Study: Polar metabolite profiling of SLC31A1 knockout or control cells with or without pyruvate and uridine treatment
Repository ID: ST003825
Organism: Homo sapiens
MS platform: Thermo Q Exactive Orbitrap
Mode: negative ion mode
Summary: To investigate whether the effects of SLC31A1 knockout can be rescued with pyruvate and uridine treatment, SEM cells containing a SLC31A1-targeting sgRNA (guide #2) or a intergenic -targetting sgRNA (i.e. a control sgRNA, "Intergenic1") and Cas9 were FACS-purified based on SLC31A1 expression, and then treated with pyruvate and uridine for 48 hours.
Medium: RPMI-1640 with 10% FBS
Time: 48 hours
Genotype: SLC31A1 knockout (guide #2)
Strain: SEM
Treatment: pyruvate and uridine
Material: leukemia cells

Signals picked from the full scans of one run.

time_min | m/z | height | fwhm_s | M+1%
18.21 | 498.845 | 9.7e4 | 12 | -
18.21 | 500.824 | 9.6e4 | 12 | -
18.21 | 538.837 | 7.4e4 | 9 | -
18.23 | 668.766 | 2.0e5 | 12 | -
18.23 | 567.802 | 1.7e5 | 10 | 25
18.23 | 376.372 | 7.3e4 | 9 | -
18.23 | 408.855 | 9.3e5 | 10 | -
18.23 | 840.707 | 5.5e5 | 10 | -
18.23 | 734.738 | 4.0e5 | 12 | -
18.23 | 946.671 | 2.9e5 | 9 | -
18.23 | 807.719 | 1.2e5 | 6 | -
18.23 | 774.734 | 1.0e5 | 7 | -
18.23 | 924.686 | 8.6e4 | 9 | -
18.23 | 356.375 | 8.3e4 | 10 | -
18.25 | 522.806 | 1.1e6 | 12 | 8
18.25 | 375.869 | 7.4e5 | 10 | 13
18.26 | 355.873 | 9.4e5 | 10 | 9
18.26 | 628.774 | 8.7e5 | 10 | 11
18.26 | 562.801 | 6.7e5 | 12 | 8
18.26 | 469.824 | 1.9e5 | 5 | -
18.26 | 701.753 | 1.6e5 | 9 | -
18.26 | 342.883 | 1.3e5 | 23 | -
18.26 | 787.722 | 1.1e5 | 7 | -
18.26 | 575.789 | 1.1e5 | 9 | 31
18.26 | 415.859 | 1.0e5 | 12 | -
18.26 | 272.901 | 9.9e4 | 17 | -
18.26 | 124.040 | 9.4e4 | 9 | -
18.26 | 848.691 | 9.4e4 | 6 | -
18.26 | 113.036 | 8.0e4 | 15 | -
18.26 | 481.830 | 7.6e4 | 10 | -
18.28 | 681.757 | 1.9e5 | 7 | 19
18.28 | 595.786 | 8.0e4 | 9 | -
18.28 | 284.899 | 5.4e5 | 15 | -
18.28 | 363.860 | 3.8e5 | 9 | 16
18.28 | 286.916 | 3.7e5 | 16 | -
18.28 | 220.945 | 3.5e5 | 17 | -
18.28 | 326.909 | 2.8e5 | 13 | -
18.28 | 392.881 | 1.8e5 | 12 | -
18.28 | 432.873 | 1.6e5 | 12 | -
18.28 | 648.769 | 1.4e5 | 7 | -
18.28 | 962.644 | 1.4e5 | 9 | -
18.28 | 762.723 | 1.3e5 | 6 | -
18.28 | 246.910 | 1.1e5 | 21 | -
18.28 | 325.925 | 1.1e5 | 12 | -
18.28 | 742.725 | 1.1e5 | 7 | -
18.28 | 162.970 | 7.5e4 | 6 | -
18.30 | 644.747 | 3.8e5 | 10 | 24
18.30 | 383.857 | 2.3e5 | 9 | 21
18.30 | 474.807 | 1.2e5 | 15 | -
18.30 | 684.742 | 1.1e5 | 9 | -
18.31 | 95.986 | 1.1e6 | 7 | -
18.31 | 856.680 | 3.6e5 | 9 | -
18.31 | 578.774 | 3.1e5 | 12 | 11
18.31 | 750.715 | 2.8e5 | 9 | -
18.31 | 285.933 | 2.5e5 | 16 | -
18.31 | 269.901 | 2.1e5 | 15 | -
18.31 | 309.894 | 1.9e5 | 11 | -
18.31 | 709.739 | 1.7e5 | 7 | -
18.31 | 689.744 | 1.4e5 | 7 | 23
18.31 | 697.731 | 1.2e5 | 6 | 45
18.31 | 583.777 | 1.1e5 | 7 | -
18.31 | 717.726 | 9.9e4 | 9 | -
18.31 | 636.760 | 9.7e4 | 9 | 44
18.31 | 603.772 | 9.3e4 | 9 | 37
18.31 | 293.899 | 8.9e4 | 15 | -
18.31 | 425.829 | 8.8e4 | 9 | -
18.33 | 664.743 | 1.2e5 | 6 | 42
18.33 | 656.756 | 8.0e4 | 10 | 62
18.33 | 538.780 | 5.6e5 | 12 | 8
18.33 | 872.654 | 2.0e5 | 9 | -
18.33 | 288.896 | 1.6e5 | 13 | -
18.33 | 391.842 | 1.2e5 | 14 | -
18.33 | 477.811 | 1.2e5 | 6 | 23
18.33 | 591.763 | 1.1e5 | 6 | 31
18.33 | 978.618 | 1.0e5 | 9 | -
18.33 | 203.929 | 9.8e4 | 24 | -
18.33 | 611.762 | 8.5e4 | 7 | -
18.33 | 778.697 | 7.3e4 | 7 | -
18.35 | 432.816 | 1.4e6 | 17 | -
18.35 | 472.809 | 7.2e5 | 15 | -
18.35 | 424.829 | 3.1e5 | 11 | -
18.35 | 652.735 | 8.6e4 | 8 | 61
18.36 | 660.721 | 2.5e5 | 14 | 27
18.36 | 368.843 | 2.2e5 | 18 | -
18.36 | 434.814 | 1.9e5 | 15 | -
18.36 | 766.688 | 1.6e5 | 14 | -
18.36 | 371.847 | 1.5e5 | 14 | -
18.36 | 219.961 | 1.3e5 | 23 | -
18.36 | 599.751 | 9.4e4 | 6 | 27
18.36 | 325.868 | 8.0e4 | 21 | -
18.36 | 994.592 | 7.6e4 | 6 | -
18.36 | 672.730 | 7.5e4 | 9 | -
18.38 | 594.748 | 1.9e5 | 17 | -
18.38 | 782.662 | 1.8e5 | 15 | -
18.38 | 888.628 | 1.1e5 | 12 | -
18.38 | 433.818 | 1.1e5 | 12 | -
18.38 | 485.798 | 9.8e4 | 9 | 39
18.38 | 493.785 | 9.5e4 | 14 | 47
18.38 | 700.715 | 8.9e4 | 12 | -
18.38 | 187.935 | 7.2e4 | 17 | -
18.40 | 627.736 | 7.4e4 | 6 | 61
18.41 | 180.932 | 3.7e5 | 26 | -
18.41 | 554.756 | 3.4e5 | 21 | 7
18.41 | 450.788 | 1.8e5 | 21 | -
18.41 | 327.855 | 1.1e5 | 17 | -
18.41 | 74.968 | 9.1e4 | 26 | -
18.41 | 532.772 | 7.4e4 | 15 | -
18.43 | 161.958 | 4.1e5 | 27 | -
18.43 | 180.952 | 2.0e5 | 27 | -
18.43 | 200.942 | 1.7e5 | 29 | -
18.43 | 440.803 | 1.6e5 | 25 | -
18.43 | 304.870 | 1.3e5 | 21 | -
18.43 | 285.875 | 1.2e5 | 15 | -
18.43 | 206.918 | 1.2e5 | 29 | -
18.43 | 300.873 | 8.0e4 | 20 | -
18.43 | 668.708 | 7.5e4 | 23 | -
18.43 | 684.684 | 7.4e4 | 5 | -
18.46 | 342.826 | 1.4e6 | 17 | 3
18.46 | 72.970 | 1.2e6 | 14 | -
18.46 | 382.819 | 1.1e6 | 18 | -
18.46 | 448.790 | 9.7e5 | 20 | 6
18.46 | 194.908 | 6.8e5 | 20 | -
18.46 | 488.782 | 5.6e5 | 20 | -
18.46 | 328.850 | 4.2e5 | 20 | -
18.46 | 464.764 | 4.1e5 | 17 | 6
18.46 | 398.793 | 3.8e5 | 16 | 5
18.46 | 358.800 | 3.4e5 | 15 | -
18.46 | 140.940 | 3.3e5 | 27 | -
18.46 | 504.756 | 2.9e5 | 17 | 4
18.46 | 278.852 | 2.8e5 | 16 | -
18.46 | 570.730 | 2.4e5 | 22 | -
18.46 | 384.817 | 2.1e5 | 18 | -
18.46 | 302.891 | 1.8e5 | 24 | -
18.46 | 676.697 | 1.7e5 | 24 | 38
18.46 | 141.974 | 1.4e5 | 26 | -
18.46 | 292.828 | 1.3e5 | 15 | -
18.46 | 156.952 | 1.2e5 | 29 | -
18.46 | 610.724 | 1.2e5 | 22 | -
18.46 | 490.781 | 1.1e5 | 20 | -
18.46 | 379.834 | 8.6e4 | 21 | -
18.46 | 572.728 | 8.1e4 | 18 | -
18.46 | 548.745 | 8.0e4 | 15 | -
18.46 | 501.772 | 7.5e4 | 15 | -
18.46 | 626.697 | 7.3e4 | 18 | -
18.48 | 586.703 | 1.1e5 | 17 | 10
18.48 | 160.950 | 1.3e6 | 27 | -
18.48 | 154.916 | 5.2e5 | 21 | -
18.48 | 798.636 | 1.1e5 | 21 | -
18.48 | 692.671 | 9.9e4 | 20 | -
18.48 | 196.906 | 8.9e4 | 21 | -
18.48 | 904.600 | 8.9e4 | 27 | -
18.50 | 276.854 | 1.1e6 | 17 | 3
18.50 | 360.798 | 9.4e4 | 14 | -
18.50 | 520.730 | 9.2e4 | 18 | -
18.51 | 236.861 | 1.1e6 | 17 | 2
18.51 | 119.002 | 2.3e5 | 26 | -
18.51 | 480.738 | 1.3e5 | 14 | -
18.51 | 466.762 | 1.2e5 | 16 | -
18.53 | 198.906 | 7.2e5 | 21 | -
18.53 | 200.904 | 1.2e5 | 17 | -
18.53 | 320.844 | 1.1e5 | 17 | -
18.53 | 236.919 | 8.9e4 | 12 | -
18.56 | 238.859 | 2.5e5 | 15 | -
18.56 | 97.984 | 1.5e5 | 24 | -
18.56 | 162.948 | 1.0e5 | 27 | -
18.66 | 82.975 | 1.0e5 | 8 | -
18.76 | 110.025 | 3.2e5 | 118 | -
18.76 | 652.734 | 7.3e4 | 19 | -
18.79 | 872.654 | 9.2e4 | 28 | -
18.81 | 750.715 | 1.2e5 | 30 | -
18.86 | 644.747 | 1.4e5 | 34 | -
18.89 | 383.857 | 7.7e4 | 31 | -
18.94 | 355.873 | 1.5e5 | 26 | -
18.97 | 522.806 | 1.8e5 | 36 | 10
18.97 | 408.856 | 1.3e5 | 29 | 16
18.97 | 363.860 | 1.2e5 | 34 | -
18.97 | 856.681 | 1.0e5 | 26 | -
18.99 | 562.801 | 1.0e5 | 31 | -
18.99 | 628.774 | 1.4e5 | 24 | -
18.99 | 347.886 | 7.9e4 | 18 | -
19.01 | 400.869 | 3.5e5 | 30 | -
19.02 | 440.861 | 1.5e5 | 28 | -
19.02 | 506.832 | 9.4e4 | 26 | -
19.07 | 375.869 | 1.3e5 | 23 | -
19.46 | 342.826 | 9.7e4 | 29 | -
19.62 | 110.025 | 3.4e5 | 17 | -
19.70 | 112.988 | 8.7e4 | 9 | -
19.83 | 94.993 | 4.9e5 | 75 | -
19.83 | 99.009 | 4.3e5 | 9 | -
19.83 | 112.988 | 9.3e4 | 6 | -
19.93 | 110.025 | 3.3e5 | 13 | -
